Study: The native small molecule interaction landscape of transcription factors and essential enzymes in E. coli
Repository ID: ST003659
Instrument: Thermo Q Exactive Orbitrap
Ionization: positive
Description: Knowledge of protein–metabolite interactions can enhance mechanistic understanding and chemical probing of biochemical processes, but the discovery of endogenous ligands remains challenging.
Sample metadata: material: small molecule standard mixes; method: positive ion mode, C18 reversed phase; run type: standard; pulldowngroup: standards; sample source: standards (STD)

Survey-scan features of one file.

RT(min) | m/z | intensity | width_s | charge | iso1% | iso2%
3.20 | 234.969 | 2.5e5 | 4 | - | - | -
3.20 | 248.985 | 1.3e5 | 6 | - | - | -
3.20 | 417.118 | 1.1e5 | 5 | - | - | -
3.20 | 265.002 | 1.1e5 | 5 | - | - | -
3.20 | 348.171 | 1.0e5 | 5 | - | - | -
3.20 | 270.946 | 9.7e4 | 6 | - | - | -
3.20 | 321.977 | 8.2e4 | 4 | - | - | -
3.20 | 294.990 | 7.9e4 | 5 | - | - | -
3.20 | 401.123 | 7.9e4 | 9 | - | - | -
3.20 | 391.213 | 7.2e4 | 6 | - | - | -
3.20 | 194.974 | 4.7e4 | 5 | - | - | -
3.20 | 511.188 | 4.6e4 | 6 | - | - | -
3.20 | 441.116 | 3.6e4 | 6 | - | - | -
3.20 | 317.042 | 3.0e4 | 8 | - | - | -
3.21 | 398.123 | 2.5e5 | 9 | 1 | 23 | -
3.21 | 333.006 | 2.0e5 | 6 | 1 | 19 | -
3.21 | 435.130 | 1.7e5 | 5 | - | - | -
3.21 | 247.144 | 1.4e5 | 5 | - | - | -
3.21 | 190.058 | 1.2e5 | 7 | - | - | -
3.21 | 231.065 | 1.0e5 | 6 | - | - | -
3.21 | 265.038 | 9.5e4 | 5 | - | - | -
3.21 | 374.009 | 9.5e4 | 6 | - | - | -
3.21 | 237.123 | 9.1e4 | 5 | - | - | -
3.21 | 349.050 | 8.5e4 | 7 | - | - | -
3.21 | 175.039 | 7.1e4 | 6 | - | - | -
3.21 | 257.047 | 7.0e4 | 5 | - | - | -
3.21 | 360.967 | 6.9e4 | 6 | - | - | -
3.21 | 401.970 | 6.1e4 | 4 | - | - | -
3.21 | 289.103 | 5.4e4 | 6 | - | - | -
3.21 | 323.074 | 5.3e4 | 5 | - | - | -
3.21 | 305.073 | 5.2e4 | 5 | - | - | -
3.21 | 236.985 | 5.0e4 | 6 | - | - | -
3.21 | 303.035 | 5.0e4 | 6 | - | - | -
3.21 | 283.058 | 4.5e4 | 7 | - | - | -
3.21 | 193.105 | 4.3e4 | 4 | - | - | -
3.21 | 365.032 | 3.1e4 | 5 | - | - | -
3.23 | 255.071 | 2.9e5 | 5 | - | - | -
3.23 | 285.996 | 2.9e5 | 5 | - | - | -
3.23 | 379.160 | 2.9e5 | 4 | - | - | -
3.23 | 426.134 | 2.8e5 | 4 | - | - | -
3.23 | 429.141 | 2.8e5 | 4 | - | - | -
3.23 | 268.013 | 2.7e5 | 5 | - | - | -
3.23 | 228.057 | 2.6e5 | 5 | - | - | -
3.23 | 393.149 | 2.6e5 | 4 | - | - | -
3.23 | 225.055 | 2.6e5 | 6 | 1 | 13 | -
3.23 | 430.128 | 2.6e5 | 4 | - | - | -
3.23 | 415.105 | 2.5e5 | 4 | - | - | -
3.23 | 485.055 | 2.5e5 | 4 | - | - | -
3.23 | 274.050 | 2.3e5 | 5 | - | - | -
3.23 | 189.112 | 2.3e5 | 5 | - | - | -
3.23 | 175.094 | 2.3e5 | 6 | - | - | -
3.23 | 399.186 | 2.3e5 | 4 | - | - | -
3.23 | 253.987 | 2.2e5 | 5 | - | - | -
3.23 | 347.025 | 2.1e5 | 5 | - | - | -
3.23 | 309.058 | 2.1e5 | 5 | - | - | -
3.23 | 350.100 | 2.1e5 | 5 | - | - | -
3.23 | 368.982 | 2.1e5 | 6 | 1 | 15 | 27
3.23 | 215.070 | 2.1e5 | 6 | 1 | 17 | -
3.23 | 227.059 | 2.1e5 | 4 | - | - | -
3.23 | 258.019 | 2.0e5 | 5 | - | - | -
3.23 | 361.122 | 2.0e5 | 4 | - | - | -
3.23 | 244.003 | 2.0e5 | 6 | - | - | -
3.23 | 285.094 | 1.9e5 | 8 | - | - | -
3.23 | 389.089 | 1.9e5 | 4 | - | - | -
3.23 | 295.998 | 1.9e5 | 5 | - | - | -
3.23 | 410.114 | 1.9e5 | 4 | - | - | -
3.23 | 302.081 | 1.8e5 | 5 | - | - | -
3.23 | 361.037 | 1.8e5 | 4 | - | - | -
3.23 | 214.042 | 1.8e5 | 5 | - | - | -
3.23 | 199.039 | 1.7e5 | 6 | - | - | -
3.23 | 201.055 | 1.7e5 | 6 | - | - | -
3.23 | 491.149 | 1.7e5 | 4 | - | - | -
3.23 | 259.047 | 1.7e5 | 5 | - | - | -
3.23 | 395.079 | 1.6e5 | 4 | - | - | -
3.23 | 291.084 | 1.5e5 | 6 | - | - | -
3.23 | 249.091 | 1.5e5 | 6 | - | - | -
3.23 | 224.984 | 1.5e5 | 5 | - | - | -
3.23 | 210.020 | 1.5e5 | 5 | - | - | -
3.23 | 154.062 | 1.5e5 | 5 | - | - | -
3.23 | 224.026 | 1.5e5 | 4 | - | - | -
3.23 | 223.005 | 1.5e5 | 4 | - | - | -
3.23 | 225.956 | 1.5e5 | 4 | - | - | -
3.23 | 427.061 | 1.4e5 | 4 | - | - | -
3.23 | 305.083 | 1.4e5 | 7 | - | - | -
3.23 | 285.055 | 1.4e5 | 5 | - | - | -
3.23 | 371.112 | 1.3e5 | 5 | - | - | -
3.23 | 316.061 | 1.3e5 | 5 | - | - | -
3.23 | 465.029 | 1.2e5 | 5 | - | - | -
3.23 | 351.016 | 1.2e5 | 8 | - | - | -
3.23 | 343.173 | 1.2e5 | 5 | - | - | -
3.23 | 198.047 | 1.2e5 | 4 | - | - | -
3.23 | 258.982 | 1.2e5 | 5 | - | - | -
3.23 | 273.006 | 1.2e5 | 8 | - | - | -
3.23 | 213.070 | 1.2e5 | 5 | - | - | -
3.23 | 302.046 | 1.2e5 | 5 | - | - | -
3.23 | 237.061 | 1.2e5 | 4 | - | - | -
3.23 | 256.052 | 1.2e5 | 5 | - | - | -
3.23 | 317.064 | 1.1e5 | 6 | - | - | -
3.23 | 241.016 | 1.1e5 | 5 | - | - | -
3.23 | 263.087 | 1.1e5 | 5 | - | - | -
